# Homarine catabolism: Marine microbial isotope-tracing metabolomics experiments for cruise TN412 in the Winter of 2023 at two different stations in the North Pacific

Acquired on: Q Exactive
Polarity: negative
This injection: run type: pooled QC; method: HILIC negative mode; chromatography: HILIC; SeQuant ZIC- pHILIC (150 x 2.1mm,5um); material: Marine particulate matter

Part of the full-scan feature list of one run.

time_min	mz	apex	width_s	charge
12.64	81.045	7.7e5	66	-
12.64	122.035	7.5e5	19	-
12.64	150.066	5.9e5	92	-
12.76	317.055	3.2e6	12	1
12.84	122.035	8.0e5	5	-
12.92	90.970	1.1e6	10	-
12.99	90.970	1.1e6	5	-
13.01	106.040	1.4e7	52	1
13.01	107.035	3.4e6	52	-
13.01	109.040	3.3e6	53	1
13.01	83.024	3.2e6	38	-
13.01	91.029	2.6e6	59	1
13.01	132.056	2.1e6	78	-
13.01	65.013	1.8e6	64	-
13.01	68.013	1.5e6	12	-
13.01	92.024	1.4e6	52	1
13.01	145.051	1.2e6	63	-
13.01	120.056	1.2e6	35	1
13.01	105.045	1.2e6	24	-
13.01	148.051	1.1e6	52	-
13.01	136.051	1.1e6	20	1
13.01	130.040	1.0e6	37	-
13.01	163.062	9.3e5	52	-
13.01	134.035	9.1e5	33	-
13.01	82.040	8.5e5	61	-
13.01	118.040	8.2e5	70	1
13.01	82.029	8.1e5	18	-
13.01	90.009	7.6e5	40	-
13.01	133.051	7.5e5	52	-
13.01	110.035	7.3e5	22	-
13.01	171.067	7.2e5	59	1
13.01	157.051	7.1e5	59	-
13.01	123.055	6.9e5	54	1
13.01	107.024	6.6e5	38	-
13.01	124.050	6.5e5	7	-
13.01	159.067	6.0e5	52	-
13.01	95.024	6.0e5	62	-
13.18	121.051	1.0e6	59	-
13.18	131.035	9.4e5	7	-
13.18	122.035	8.7e5	7	-
13.18	130.040	8.4e5	5	-
13.18	134.035	7.7e5	22	-
13.23	61.987	1.6e6	5	-
13.30	61.987	1.4e6	8	-
13.30	117.018	7.7e5	9	-
13.35	136.051	6.8e5	9	-
13.35	82.040	6.5e5	10	-
13.54	61.987	1.3e6	9	-
13.69	133.013	7.6e5	9	-
13.74	61.987	1.3e6	8	-
13.76	90.970	1.3e6	37	-
13.81	91.029	1.4e6	15	-
13.81	92.024	9.6e5	14	1
13.81	82.029	7.0e5	14	-
13.81	136.051	7.0e5	14	-
13.81	148.051	6.7e5	13	1
13.81	105.045	6.1e5	12	-
13.81	82.040	6.0e5	14	-
13.89	61.987	1.2e6	11	-
13.95	74.993	1.8e6	195	-
13.96	90.970	1.3e6	17	-
13.99	133.013	8.6e5	8	1
14.10	90.970	1.2e6	16	-
14.12	61.987	1.2e6	10	-
14.15	82.029	7.4e5	11	-
14.17	92.024	1.1e6	17	-
14.17	105.045	8.0e5	10	-
14.18	122.035	6.7e5	17	-
14.26	61.987	1.1e6	17	-
14.35	82.029	6.8e5	8	-
14.37	131.035	9.4e5	33	1
14.39	105.045	9.2e5	15	-
14.39	130.040	7.7e5	24	-
14.39	81.045	7.3e5	29	-
14.39	118.040	6.8e5	14	-
14.48	90.970	1.3e6	10	-
14.48	82.040	7.3e5	36	-
14.49	107.024	6.0e5	17	-
14.56	105.045	9.9e5	12	-
14.63	61.987	1.2e6	7	-
14.66	107.035	3.7e6	60	-
14.66	120.056	1.1e6	52	-
14.66	90.009	6.7e5	53	-
14.66	171.067	6.1e5	53	-
14.68	91.029	2.5e6	55	-
14.68	132.056	2.0e6	53	-
14.68	105.045	1.1e6	9	-
14.68	131.035	9.7e5	20	-
14.68	122.035	9.3e5	36	1
14.68	130.040	9.0e5	26	-
14.68	134.035	8.9e5	29	-
14.68	118.040	8.3e5	22	1
14.68	133.051	7.5e5	55	1
14.68	150.066	6.6e5	38	-
14.68	159.067	6.3e5	30	-
14.71	61.987	1.2e6	5	-
14.73	82.029	8.5e5	7	-
14.74	65.013	1.9e6	51	1
14.79	90.970	1.3e6	16	-
14.83	106.040	1.2e7	56	1
14.83	145.051	1.3e6	58	-
14.83	105.045	9.7e5	7	-
14.83	134.035	9.1e5	7	1
14.83	121.051	8.8e5	30	-
14.83	163.062	8.7e5	52	-
14.83	118.040	7.2e5	9	-
14.83	157.051	6.8e5	52	-
14.83	123.055	6.6e5	38	1
14.83	107.024	6.1e5	13	-
14.85	109.040	4.1e6	55	1
14.85	83.024	3.4e6	36	-
14.85	92.024	1.5e6	39	-
14.85	68.013	1.5e6	41	1
14.85	136.051	1.1e6	52	-
14.85	82.040	1.0e6	20	-
14.85	82.029	9.8e5	7	-
14.85	148.051	9.7e5	54	1
14.85	81.045	8.0e5	21	-
14.85	95.024	6.7e5	31	-
14.85	110.035	6.0e5	50	1
14.90	118.941	8.3e5	3	-
14.93	62.996	5.0e6	236	-
14.97	97.958	8.1e6	5	-
14.97	96.713	8.2e5	9	-
14.99	96.959	1.0e9	18	-
14.99	98.963	9.0e6	17	-
14.99	216.909	4.6e6	22	-
14.99	316.861	1.4e6	17	-
15.00	194.927	1.3e8	18	1
15.00	98.955	4.4e7	18	-
15.00	195.926	2.4e6	16	-
15.02	97.958	7.5e6	11	-
15.02	176.916	1.2e6	19	-
15.03	314.865	5.7e6	17	-
15.03	79.956	4.9e6	15	-
15.03	96.976	1.8e6	16	-
15.03	214.070	1.6e6	690	-
15.03	314.877	1.0e6	17	-
15.05	213.078	3.7e6	822	-
15.05	96.942	1.5e6	6	-
15.06	106.040	1.6e7	4	1
15.06	176.997	3.6e6	4	-
15.06	330.842	1.7e6	18	-
15.06	105.045	1.6e6	6	-
15.06	120.056	1.5e6	6	-
15.06	131.035	1.2e6	7	-
15.06	118.040	9.2e5	5	-
15.06	292.895	8.9e5	14	-
15.06	121.051	8.3e5	7	-
15.06	157.051	8.3e5	7	-
15.06	122.035	8.0e5	17	-
15.06	81.045	7.3e5	5	-
15.06	123.055	6.8e5	10	-
15.08	61.995	7.0e6	756	-
15.08	97.009	2.0e6	13	-
15.08	97.963	1.4e6	18	-
15.08	152.917	9.8e5	32	-
15.08	61.017	8.2e5	14	-
15.08	97.206	7.9e5	15	-
15.09	315.865	1.0e6	17	-
15.11	61.001	6.6e5	37	-
15.12	212.075	3.2e7	822	-
15.12	65.013	2.2e6	4	-
15.12	216.897	1.8e6	27	-
15.12	82.029	9.6e5	12	-
15.14	83.024	5.5e6	4	-
15.14	68.013	2.1e6	4	-
15.17	232.874	6.3e5	22	-
15.23	62.996	4.9e6	485	-
15.25	118.941	2.0e6	28	-
15.25	96.977	8.3e5	6	-
15.26	97.010	6.7e5	6	-
15.28	136.939	2.4e6	11	-
15.31	107.035	3.4e6	9	-
15.31	121.051	7.4e5	4	-
15.41	61.987	1.1e6	48	-
15.56	90.970	1.1e6	20	-
15.56	88.987	7.5e5	13	-
15.60	61.987	1.1e6	16	-
15.74	92.024	1.1e6	15	-
15.76	90.970	1.2e6	13	-
15.82	118.040	6.0e5	52	1
15.84	132.056	1.3e6	52	-
15.84	130.040	6.5e5	30	-
15.87	61.987	1.0e6	14	-
15.87	120.056	8.0e5	14	1
15.87	82.029	7.0e5	22	-
15.87	122.035	6.8e5	35	1
15.87	121.051	6.3e5	18	-
15.98	68.013	1.1e6	53	-
15.98	92.024	1.1e6	66	-
16.04	90.970	1.3e6	15	-
16.10	120.056	6.6e5	8	-
16.12	121.051	5.9e5	50	-
16.14	105.045	7.1e5	7	-
16.28	120.056	5.9e5	10	-
16.29	61.987	1.0e6	19	-
16.44	90.970	1.3e6	11	-
16.56	61.987	9.1e5	11	-
16.67	61.987	9.4e5	6	-
17.11	61.987	9.5e5	26	-
17.14	90.970	1.5e6	58	-
17.19	116.927	1.1e6	57	-
17.31	105.045	6.1e5	14	-
17.45	105.045	6.3e5	5	-
17.47	61.987	9.5e5	5	-
17.54	61.987	9.1e5	7	-
17.62	90.970	1.4e6	18	-
17.67	116.927	2.0e6	15	-
17.75	105.045	6.0e5	18	-
17.84	90.970	1.3e6	7	-
17.87	61.987	9.2e5	17	-
17.98	61.987	9.5e5	7	-
18.06	90.970	1.5e6	12	-
18.10	92.024	1.1e6	33	-
18.10	122.035	8.3e5	39	-
18.10	105.045	7.8e5	14	-
18.10	82.029	7.7e5	13	-
18.10	130.040	6.6e5	13	-
18.10	95.024	6.1e5	74	-
18.12	145.051	9.7e5	34	1
18.12	136.051	8.7e5	11	-
18.12	163.062	6.8e5	35	-
18.12	134.035	6.5e5	34	-
18.13	65.013	1.6e6	42	1
18.13	120.056	8.2e5	47	-
18.15	61.987	9.9e5	15	-
18.16	90.970	1.5e6	8	-
18.23	92.025	7.5e5	7	1
18.26	81.045	6.8e5	17	-
18.27	90.970	1.4e6	4	-
18.32	82.029	9.1e5	20	-
18.32	61.987	8.8e5	6	-
18.37	130.040	6.8e5	27	-
18.41	90.970	1.5e6	13	-
18.49	76.987	7.0e5	6	-
18.52	68.013	1.3e6	33	-
18.52	61.987	8.4e5	5	-
18.52	81.045	5.9e5	6	-
18.54	136.051	9.0e5	23	-
18.54	121.051	7.1e5	18	-
18.54	118.040	6.0e5	27	1
18.60	90.970	1.6e6	14	-
18.63	61.987	8.1e5	9	-
18.71	61.987	8.1e5	6	-
18.75	65.013	1.6e6	61	-
18.75	95.024	6.0e5	48	-
18.75	76.987	5.9e5	6	-
18.80	81.045	6.8e5	19	-
18.86	61.987	8.1e5	7	-
18.92	92.024	1.2e6	69	-
18.92	145.051	1.0e6	63	-
18.92	120.056	9.1e5	91	-
18.92	61.987	8.8e5	4	-
18.92	105.045	8.6e5	21	-
18.92	82.029	8.2e5	33	-
18.92	130.040	6.8e5	33	-
18.94	136.051	8.7e5	18	1
19.05	94.979	6.5e5	106	-
19.06	61.987	7.7e5	20	-
19.06	158.924	5.8e5	11	-
19.08	238.892	1.5e6	11	-
19.10	105.045	7.0e5	15	-
19.10	118.941	6.8e5	12	-
19.17	90.970	1.6e6	27	-
19.36	90.970	1.5e6	12	-
19.39	136.051	7.8e5	20	-
19.39	122.035	7.5e5	37	-
19.39	105.045	7.5e5	42	-
19.53	61.987	8.0e5	10	-
19.55	130.040	5.9e5	24	1
19.62	61.987	8.9e5	4	-
19.65	156.012	4.6e6	457	-
19.67	82.029	7.8e5	43	-
19.67	66.008	7.1e5	7	-
19.75	92.024	8.6e5	4	-
19.84	92.024	8.0e5	7	-
19.89	90.970	1.7e6	129	-
19.90	61.987	8.8e5	31	-
20.00	92.024	1.0e6	21	-
20.00	122.035	7.2e5	17	-
20.04	105.045	6.8e5	14	-
20.17	122.035	6.7e5	8	-
20.29	61.987	7.9e5	9	-
20.35	61.987	7.2e5	4	-
20.47	105.045	7.1e5	9	-
20.47	61.987	6.5e5	8	-
20.62	61.987	8.0e5	31	-
20.77	122.035	7.9e5	44	-
20.98	82.029	8.4e5	49	1
21.20	61.987	6.8e5	7	-
21.28	61.987	7.6e5	10	-
21.34	105.045	7.0e5	47	-
21.39	65.013	2.0e6	81	-
21.39	92.024	1.5e6	27	-
21.39	132.056	1.5e6	128	-
21.39	136.051	1.4e6	20	1
21.39	82.029	1.3e6	14	1
21.39	122.035	1.2e6	33	-
21.39	145.051	1.1e6	57	-
21.39	66.008	9.9e5	33	-
21.39	134.035	9.7e5	33	-
21.39	95.024	9.5e5	26	1
21.39	81.045	9.1e5	51	-
21.39	120.056	8.6e5	49	-
21.39	121.051	7.6e5	47	1
21.39	110.035	7.4e5	32	-
21.39	76.987	7.3e5	14	-
21.39	131.035	6.8e5	24	-
21.39	130.040	6.3e5	54	-
21.39	108.019	6.2e5	13	-
21.39	90.009	6.2e5	45	1
21.39	124.051	6.0e5	63	1
21.39	118.040	5.8e5	28	-
21.53	136.051	1.1e6	48	-
21.66	120.056	7.9e5	46	-
21.66	131.035	7.8e5	34	-
21.66	118.040	5.9e5	6	-
21.81	61.987	6.7e5	9	-
21.94	122.035	1.2e6	61	-
21.94	105.045	8.7e5	13	-
21.94	118.040	6.5e5	60	1
21.94	110.035	6.2e5	19	-
21.94	93.008	6.0e5	9	-
22.09	76.987	7.1e5	6	-
22.14	61.987	6.0e5	7	-
22.19	82.029	7.9e5	49	1
22.19	105.045	6.3e5	21	-
22.36	136.051	7.7e5	20	-
22.37	120.056	6.2e5	7	-
22.51	61.987	7.4e5	17	-
22.68	76.987	7.0e5	7	-
22.78	61.987	6.2e5	4	-
22.89	122.035	9.0e5	8	-
23.01	61.987	5.9e5	5	-
23.20	74.993	2.8e6	476	-
23.23	82.029	8.1e5	33	-
23.23	98.024	7.0e5	13	-
23.24	65.013	1.4e6	79	-
23.24	73.016	6.6e5	7	-
23.26	132.983	6.0e5	46	-
23.37	62.996	3.2e6	6	-
23.37	65.013	1.2e6	5	-
23.44	76.987	2.6e6	5	-
23.44	73.016	1.0e6	8	-
23.51	82.029	8.5e5	12	-
23.55	97.040	5.8e5	27	-
23.57	65.013	1.7e6	14	-
23.57	92.024	1.3e6	29	-
23.57	82.029	1.1e6	8	-
23.57	108.019	7.2e5	32	-
23.57	105.045	6.4e5	58	-
23.68	65.997	8.4e5	40	-
23.68	121.040	6.0e5	8	-
23.68	111.019	6.0e5	23	1
23.69	86.024	8.2e5	24	-
23.78	74.993	2.9e6	68	-
23.78	125.035	8.9e5	32	-
23.81	108.019	7.8e5	11	-
23.81	97.040	6.1e5	4	-
23.91	92.024	1.5e6	82	-
23.91	95.024	1.3e6	39	-
23.91	82.029	1.3e6	15	-
23.91	65.997	1.1e6	11	-
23.91	111.019	9.8e5	19	-
23.91	108.019	9.6e5	6	-
23.91	121.040	7.7e5	11	1
23.91	96.008	7.7e5	22	1
23.91	81.045	7.0e5	139	-
23.91	124.051	6.3e5	110	-
23.91	119.024	5.8e5	13	1
23.92	73.016	1.4e6	6	-
23.92	93.008	7.4e5	55	-
23.92	105.045	6.8e5	27	-
23.97	82.029	1.1e6	4	-
23.97	61.987	6.0e5	18	-
23.98	97.040	7.8e5	14	1
23.98	75.008	6.9e5	10	-
24.00	76.987	2.9e6	6	-
24.00	73.016	2.0e6	3	-
24.00	65.013	1.9e6	65	-
24.00	74.024	9.2e5	34	-
24.00	121.040	6.8e5	9	-
24.01	66.008	1.1e6	70	-
24.01	69.008	6.8e5	68	-
24.06	113.034	7.0e5	39	-
24.08	90.970	2.8e6	181	-
24.08	82.029	1.2e6	14	-
24.08	75.008	7.1e5	7	-
24.09	61.987	6.0e5	6	-
24.14	99.019	9.7e5	42	-
24.14	96.008	9.1e5	24	-
24.15	74.024	8.4e5	8	-
24.28	82.029	1.1e6	7	-
24.28	111.019	8.4e5	6	-
24.31	132.056	6.8e5	21	-
24.34	65.997	9.3e5	22	-
24.35	74.023	9.1e5	10	-
24.35	113.034	8.1e5	43	-
24.37	136.051	1.5e6	96	1
